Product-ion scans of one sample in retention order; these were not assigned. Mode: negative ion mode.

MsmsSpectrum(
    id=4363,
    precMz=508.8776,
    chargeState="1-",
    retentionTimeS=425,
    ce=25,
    mz=np.array([130.038,174.956,274.722,304.876,304.915,304.955]),
    height=np.array([3,41,4,7,100,8])
)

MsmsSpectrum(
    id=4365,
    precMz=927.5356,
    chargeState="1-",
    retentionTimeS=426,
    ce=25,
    mz=np.array([88.047,144.890,152.995,401.480,435.253,532.087,927.546]),
    height=np.array([14,13,100,12,63,14,32])
)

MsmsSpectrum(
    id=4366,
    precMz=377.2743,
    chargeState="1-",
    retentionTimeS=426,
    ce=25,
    mz=np.array([104.004,104.953,174.956,196.035,214.078,214.099,301.944,334.844]),
    height=np.array([32,96,52,33,38,100,40,30])
)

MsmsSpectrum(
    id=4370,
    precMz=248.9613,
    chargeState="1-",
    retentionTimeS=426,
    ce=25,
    mz=np.array([112.985,180.912,180.924]),
    height=np.array([100,9,4])
)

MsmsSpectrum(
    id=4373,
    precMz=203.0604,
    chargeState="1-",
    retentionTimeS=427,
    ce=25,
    mz=np.array([114.938,118.966,156.999,158.997,161.013,203.061]),
    height=np.array([7,8,4,4,100,23])
)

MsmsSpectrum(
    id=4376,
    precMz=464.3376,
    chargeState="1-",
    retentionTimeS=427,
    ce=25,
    mz=np.array([174.957,191.947,214.229,245.230,245.258,291.275,325.348,396.351,443.160,464.334]),
    height=np.array([7,21,19,8,8,7,7,100,8,13])
)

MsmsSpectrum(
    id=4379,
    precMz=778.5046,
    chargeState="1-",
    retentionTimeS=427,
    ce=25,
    mz=np.array([283.245,320.700,327.234,494.475,718.501,731.649]),
    height=np.array([59,43,100,46,47,47])
)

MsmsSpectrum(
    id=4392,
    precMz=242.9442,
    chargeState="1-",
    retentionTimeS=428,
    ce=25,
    mz=np.array([146.961,174.956]),
    height=np.array([27,100])
)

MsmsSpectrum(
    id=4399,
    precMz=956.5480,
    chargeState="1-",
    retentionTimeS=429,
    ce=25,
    mz=np.array([82.887,112.985,180.973,234.112,624.387]),
    height=np.array([8,100,14,8,10])
)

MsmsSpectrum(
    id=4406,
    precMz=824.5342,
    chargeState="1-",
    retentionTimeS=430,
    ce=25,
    mz=np.array([125.097,171.103,201.113,255.234,397.315,521.000,710.436]),
    height=np.array([34,100,33,64,15,17,15])
)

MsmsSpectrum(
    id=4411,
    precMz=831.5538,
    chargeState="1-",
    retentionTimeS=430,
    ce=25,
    mz=np.array([86.960,112.985,141.878,241.014,253.220,279.234,465.337,615.325,688.987,703.535]),
    height=np.array([9,100,9,8,13,13,9,9,9,10])
)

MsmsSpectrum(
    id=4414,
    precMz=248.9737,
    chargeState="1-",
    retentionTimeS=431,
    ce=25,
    mz=np.array([112.985,180.912,248.974]),
    height=np.array([100,9,81])
)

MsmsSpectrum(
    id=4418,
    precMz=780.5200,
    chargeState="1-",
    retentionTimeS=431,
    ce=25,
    mz=np.array([119.122,122.831,261.787,281.250,282.148,283.245,304.915,327.235,720.502,773.259]),
    height=np.array([21,20,20,20,23,25,60,100,67,20])
)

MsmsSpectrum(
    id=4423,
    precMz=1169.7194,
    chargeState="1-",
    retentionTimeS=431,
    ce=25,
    mz=np.array([87.008,124.952,290.087,570.920,952.658,957.891,1021.478]),
    height=np.array([19,20,100,23,25,23,22])
)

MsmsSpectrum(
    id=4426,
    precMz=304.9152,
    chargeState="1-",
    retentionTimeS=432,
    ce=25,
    mz=np.array([146.961,174.956,304.916]),
    height=np.array([18,100,4])
)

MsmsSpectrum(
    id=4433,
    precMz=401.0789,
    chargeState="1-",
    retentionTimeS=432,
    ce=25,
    mz=np.array([112.985,139.028,140.826,174.955,180.974,232.191,248.906,264.877,264.938,273.261,301.906,313.099,331.110,357.089]),
    height=np.array([100,11,10,11,19,13,10,17,21,11,23,22,45,35])
)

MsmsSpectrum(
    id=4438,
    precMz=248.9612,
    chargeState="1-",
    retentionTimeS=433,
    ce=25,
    mz=np.array([112.985,180.912,180.924]),
    height=np.array([100,9,3])
)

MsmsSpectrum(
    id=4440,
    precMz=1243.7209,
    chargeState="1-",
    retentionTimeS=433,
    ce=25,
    mz=np.array([85.029,101.024,113.024,210.827,263.269,1197.709]),
    height=np.array([54,51,100,54,46,98])
)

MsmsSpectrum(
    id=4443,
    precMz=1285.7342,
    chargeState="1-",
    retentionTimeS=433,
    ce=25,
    mz=np.array([80.005,135.057,180.188,189.795,224.232,236.129,449.213,759.943]),
    height=np.array([84,77,82,88,85,93,89,100])
)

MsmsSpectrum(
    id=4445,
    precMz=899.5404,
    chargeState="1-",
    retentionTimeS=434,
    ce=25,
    mz=np.array([78.958,112.985,152.995,171.006,217.963,253.219,326.942,389.208,703.546,831.495]),
    height=np.array([15,100,13,51,10,20,9,10,16,19])
)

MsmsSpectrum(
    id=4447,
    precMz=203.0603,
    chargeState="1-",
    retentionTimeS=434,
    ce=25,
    mz=np.array([114.938,118.966,156.999,158.997,161.013,203.061]),
    height=np.array([8,9,8,5,100,25])
)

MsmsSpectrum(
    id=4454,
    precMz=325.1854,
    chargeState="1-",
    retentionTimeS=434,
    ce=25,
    mz=np.array([126.905,146.961,189.008,194.243,209.967,210.951,247.031,279.858,293.092,303.975,325.185]),
    height=np.array([7,5,33,4,4,4,3,5,4,4,100])
)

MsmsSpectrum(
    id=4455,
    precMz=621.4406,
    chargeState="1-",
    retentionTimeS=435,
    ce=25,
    mz=np.array([146.525,321.039]),
    height=np.array([100,94])
)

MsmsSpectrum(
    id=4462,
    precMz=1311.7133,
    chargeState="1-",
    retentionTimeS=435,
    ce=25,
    mz=np.array([87.074,245.742,301.909,428.803,482.322,727.507,936.184]),
    height=np.array([72,81,100,79,80,78,84])
)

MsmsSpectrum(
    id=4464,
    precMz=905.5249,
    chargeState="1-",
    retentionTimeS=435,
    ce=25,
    mz=np.array([148.184,202.107,241.013,260.915,270.146,271.708,279.233,301.903,477.023,773.837,829.014,905.533]),
    height=np.array([25,22,43,22,21,26,38,43,28,26,29,100])
)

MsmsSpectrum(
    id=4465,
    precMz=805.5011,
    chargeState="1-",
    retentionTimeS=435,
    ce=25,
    mz=np.array([152.995,153.111,215.751,241.014,267.234,327.233,568.609,778.476,805.495]),
    height=np.array([24,17,28,20,69,29,24,23,100])
)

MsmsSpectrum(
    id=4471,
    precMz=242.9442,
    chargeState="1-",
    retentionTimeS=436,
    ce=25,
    mz=np.array([146.961,174.956]),
    height=np.array([26,100])
)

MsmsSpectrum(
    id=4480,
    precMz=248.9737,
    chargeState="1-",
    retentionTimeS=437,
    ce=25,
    mz=np.array([112.985,180.912,180.924,248.974]),
    height=np.array([100,8,4,88])
)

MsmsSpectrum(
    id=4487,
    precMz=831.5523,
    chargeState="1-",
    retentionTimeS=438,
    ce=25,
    mz=np.array([89.999,112.985,152.995,166.878,213.092,241.013,253.217,279.235,293.250,415.230,577.277]),
    height=np.array([13,100,27,12,13,52,54,70,14,17,14])
)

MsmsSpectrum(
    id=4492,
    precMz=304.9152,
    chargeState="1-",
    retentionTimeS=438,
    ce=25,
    mz=np.array([146.961,174.956,304.915]),
    height=np.array([17,100,4])
)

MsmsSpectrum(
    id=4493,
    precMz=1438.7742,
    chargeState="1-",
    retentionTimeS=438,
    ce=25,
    mz=np.array([87.008,284.881,290.090,312.073,829.343,1113.174,1370.766]),
    height=np.array([69,31,100,35,32,36,47])
)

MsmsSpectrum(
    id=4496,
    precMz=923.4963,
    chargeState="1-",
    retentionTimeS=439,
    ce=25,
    mz=np.array([112.985,152.996,233.023,241.013,244.826,255.233,301.217,301.905,325.316,391.228,532.182,553.281,688.108,741.278,855.504,912.675]),
    height=np.array([16,15,10,29,10,24,20,19,11,11,10,10,10,12,100,11])
)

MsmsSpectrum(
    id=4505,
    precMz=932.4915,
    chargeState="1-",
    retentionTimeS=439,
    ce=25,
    mz=np.array([84.990,86.048,112.985,633.366]),
    height=np.array([12,12,100,16])
)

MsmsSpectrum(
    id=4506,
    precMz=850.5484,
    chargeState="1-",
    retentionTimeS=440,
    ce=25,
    mz=np.array([171.103,215.031,253.218,281.250,309.089,327.805,729.827]),
    height=np.array([37,65,100,61,26,31,31])
)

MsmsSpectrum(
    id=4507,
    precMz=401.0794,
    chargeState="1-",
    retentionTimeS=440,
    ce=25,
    mz=np.array([75.969,112.985,144.896,264.939,309.961,313.100,331.110,333.003,333.333,357.090]),
    height=np.array([12,100,13,23,17,33,75,19,14,35])
)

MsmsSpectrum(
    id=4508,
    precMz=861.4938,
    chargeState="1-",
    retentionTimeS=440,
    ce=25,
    mz=np.array([112.984,174.955,176.188,255.233,283.242,327.234,589.821,793.503]),
    height=np.array([19,29,20,100,21,60,20,49])
)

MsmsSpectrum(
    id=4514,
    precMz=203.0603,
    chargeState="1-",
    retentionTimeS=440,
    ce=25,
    mz=np.array([114.938,118.966,156.999,158.998,161.013,201.045,203.061]),
    height=np.array([6,11,6,5,100,3,23])
)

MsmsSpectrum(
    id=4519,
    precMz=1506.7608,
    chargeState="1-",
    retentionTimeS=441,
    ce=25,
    mz=np.array([76.681,87.008,117.941,119.775,140.837,227.807,290.089,296.449,334.001,387.630,721.973,774.855,1040.839,1370.790]),
    height=np.array([36,49,37,33,36,34,100,35,39,32,35,37,39,65])
)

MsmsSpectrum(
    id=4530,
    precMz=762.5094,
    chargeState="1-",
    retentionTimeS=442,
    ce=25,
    mz=np.array([149.180,153.092,253.218,255.233,343.227,573.807,732.022,762.519]),
    height=np.array([29,61,38,61,37,33,29,100])
)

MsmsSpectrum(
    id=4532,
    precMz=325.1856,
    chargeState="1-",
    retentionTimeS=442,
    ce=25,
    mz=np.array([79.087,111.876,126.905,146.961,150.110,174.957,182.034,189.008,279.855,325.185]),
    height=np.array([3,3,6,5,4,7,3,22,5,100])
)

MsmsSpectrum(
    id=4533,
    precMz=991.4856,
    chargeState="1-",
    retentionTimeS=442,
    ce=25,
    mz=np.array([112.985,172.932,270.717,317.347,391.226,433.270,441.314,855.510,902.362]),
    height=np.array([24,18,20,22,18,19,18,100,23])
)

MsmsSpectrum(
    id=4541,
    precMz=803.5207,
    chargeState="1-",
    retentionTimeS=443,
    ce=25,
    mz=np.array([112.985,155.110,321.362,455.130,675.515,718.403]),
    height=np.array([100,10,10,10,17,9])
)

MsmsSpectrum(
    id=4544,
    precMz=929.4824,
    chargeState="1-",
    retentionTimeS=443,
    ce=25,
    mz=np.array([102.956,112.985,174.956,193.833,213.770,255.233,302.180,793.504]),
    height=np.array([61,58,56,38,39,100,40,52])
)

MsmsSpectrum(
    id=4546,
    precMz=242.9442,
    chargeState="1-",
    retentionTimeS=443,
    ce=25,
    mz=np.array([146.961,174.956]),
    height=np.array([25,100])
)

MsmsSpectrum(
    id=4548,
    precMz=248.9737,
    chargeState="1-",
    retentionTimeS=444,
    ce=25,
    mz=np.array([112.985,180.912,248.974]),
    height=np.array([100,9,84])
)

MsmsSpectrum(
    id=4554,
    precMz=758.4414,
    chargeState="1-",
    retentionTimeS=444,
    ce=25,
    mz=np.array([159.063,211.873,253.221,279.234,280.238,281.250,283.246,297.247,327.235,377.329,380.224,623.104,648.604,657.727,690.450]),
    height=np.array([14,18,23,23,19,59,45,22,100,17,21,17,16,17,42])
)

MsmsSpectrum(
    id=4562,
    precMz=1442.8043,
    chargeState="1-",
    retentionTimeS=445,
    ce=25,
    mz=np.array([87.008,290.089,581.189,681.909,683.131,919.938,1091.090,1151.708,1188.959]),
    height=np.array([73,100,33,20,20,18,20,20,20])
)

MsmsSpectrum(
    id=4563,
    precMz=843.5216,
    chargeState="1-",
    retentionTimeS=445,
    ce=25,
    mz=np.array([149.836,152.996,162.908,219.138,301.902,305.250,327.238,394.656,477.092,809.628,843.512]),
    height=np.array([24,28,20,24,44,100,43,24,26,30,95])
)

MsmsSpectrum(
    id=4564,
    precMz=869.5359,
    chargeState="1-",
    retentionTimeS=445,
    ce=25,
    mz=np.array([102.957,283.246,324.790,327.236,331.267,869.549]),
    height=np.array([20,27,21,47,100,41])
)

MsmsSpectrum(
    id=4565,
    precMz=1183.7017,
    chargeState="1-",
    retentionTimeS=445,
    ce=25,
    mz=np.array([78.909,82.101,87.008,152.128,156.032,162.075,301.954,306.084,898.641,991.889,993.010]),
    height=np.array([35,32,50,39,32,39,67,100,35,36,39])
)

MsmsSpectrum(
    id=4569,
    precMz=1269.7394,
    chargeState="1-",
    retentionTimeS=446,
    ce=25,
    mz=np.array([88.978,89.024,101.024,113.024,121.836,124.951,161.046,216.207,292.022,552.054,1223.731]),
    height=np.array([28,52,58,100,27,30,56,65,30,30,83])
)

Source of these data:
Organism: Homo sapiens
MS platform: ABI Sciex 6600 TripleTOF
Preparation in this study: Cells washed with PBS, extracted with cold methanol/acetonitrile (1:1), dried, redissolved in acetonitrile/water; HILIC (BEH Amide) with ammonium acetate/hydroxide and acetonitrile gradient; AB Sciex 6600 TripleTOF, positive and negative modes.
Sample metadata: material: Cultured cells; strain: PLC/PRF/5 (PLC) hepatocellular carcinoma cell line; genotype: wild type; chromatography: HILIC; ACQUITY UPLC BEH Amide (100 x 2.1mm,1.7um)
Title: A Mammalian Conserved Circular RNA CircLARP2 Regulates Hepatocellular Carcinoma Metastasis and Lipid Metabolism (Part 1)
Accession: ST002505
